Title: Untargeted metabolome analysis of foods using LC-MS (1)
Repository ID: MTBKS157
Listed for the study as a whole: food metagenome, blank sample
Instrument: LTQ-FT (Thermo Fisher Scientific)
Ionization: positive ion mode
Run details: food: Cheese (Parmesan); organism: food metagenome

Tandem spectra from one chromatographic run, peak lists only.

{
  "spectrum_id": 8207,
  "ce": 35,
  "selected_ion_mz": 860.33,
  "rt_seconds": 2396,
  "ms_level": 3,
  "mz": [745.704,756.132,794.649,801.793,830.094,839.504,841.780,842.901,844.506,848.808],
  "intensity": [36,54,64,100,62,50,32,36,46,56]
}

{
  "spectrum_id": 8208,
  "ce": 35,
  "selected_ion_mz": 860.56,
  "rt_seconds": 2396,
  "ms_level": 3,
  "mz": [597.011,636.993,714.032,760.220,808.807,815.183,833.386,841.649,843.179,846.454],
  "intensity": [58,30,39,56,39,72,33,100,90,45]
}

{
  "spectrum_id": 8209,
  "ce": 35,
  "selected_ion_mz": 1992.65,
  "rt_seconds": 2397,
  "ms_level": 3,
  "mz": [1926.333,1928.395,1961.184,1970.217,1972.703,1980.875,1984.299,1985.850,1987.698,1990.545],
  "intensity": [12,14,100,31,40,19,12,45,18,11]
}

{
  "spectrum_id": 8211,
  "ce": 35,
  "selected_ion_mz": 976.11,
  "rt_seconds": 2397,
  "mz": [810.639,811.580,871.250,909.810,923.716,930.285,940.217,940.923,953.282,962.248],
  "intensity": [93,39,68,36,57,49,100,38,67,36]
}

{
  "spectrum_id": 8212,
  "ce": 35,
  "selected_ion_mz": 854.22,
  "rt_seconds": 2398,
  "mz": [405.814,550.504,797.434,799.747,810.620,811.659,827.944,837.191,843.252,844.198],
  "intensity": [23,19,22,22,100,40,24,29,28,28]
}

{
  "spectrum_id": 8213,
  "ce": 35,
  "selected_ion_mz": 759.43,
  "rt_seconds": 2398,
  "mz": [405.960,726.803,734.511,735.734,739.005,740.124,743.056,745.188,746.905,748.870],
  "intensity": [46,39,58,42,76,53,37,90,100,58]
}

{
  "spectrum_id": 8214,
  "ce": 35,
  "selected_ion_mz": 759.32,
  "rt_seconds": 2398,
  "mz": [723.937,724.698,734.413,735.903,747.254,748.690],
  "intensity": [45,49,100,49,47,72]
}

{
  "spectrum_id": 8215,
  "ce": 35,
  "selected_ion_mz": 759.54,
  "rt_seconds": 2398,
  "mz": [406.056,726.443,734.199,735.837,739.086,744.658,747.041,748.600,749.761,750.670],
  "intensity": [72,100,35,45,69,47,46,81,39,46]
}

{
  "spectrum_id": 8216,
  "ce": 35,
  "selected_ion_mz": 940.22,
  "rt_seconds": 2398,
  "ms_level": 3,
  "mz": [341.218,385.658,549.628,557.487,802.813,835.865,865.011,871.230,874.007,921.242],
  "intensity": [25,13,36,13,38,100,49,49,47,27]
}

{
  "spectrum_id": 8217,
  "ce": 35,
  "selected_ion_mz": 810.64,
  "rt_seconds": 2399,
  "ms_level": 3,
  "mz": [260.849,499.454,500.378,516.401,517.454,679.478,680.188,697.629,792.817,793.675],
  "intensity": [26,36,33,74,25,58,46,69,42,100]
}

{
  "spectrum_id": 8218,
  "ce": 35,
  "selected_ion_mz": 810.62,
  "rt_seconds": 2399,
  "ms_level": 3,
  "mz": [303.456,304.077,434.477,474.530,499.400,516.475,517.390,679.347,697.552,793.509],
  "intensity": [38,17,18,21,19,81,23,36,100,30]
}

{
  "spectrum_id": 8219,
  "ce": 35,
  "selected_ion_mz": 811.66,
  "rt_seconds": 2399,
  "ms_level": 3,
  "mz": [400.457,474.411,489.221,517.449,518.569,551.524,634.869,698.641,776.929,794.555],
  "intensity": [26,24,33,100,34,47,33,46,37,65]
}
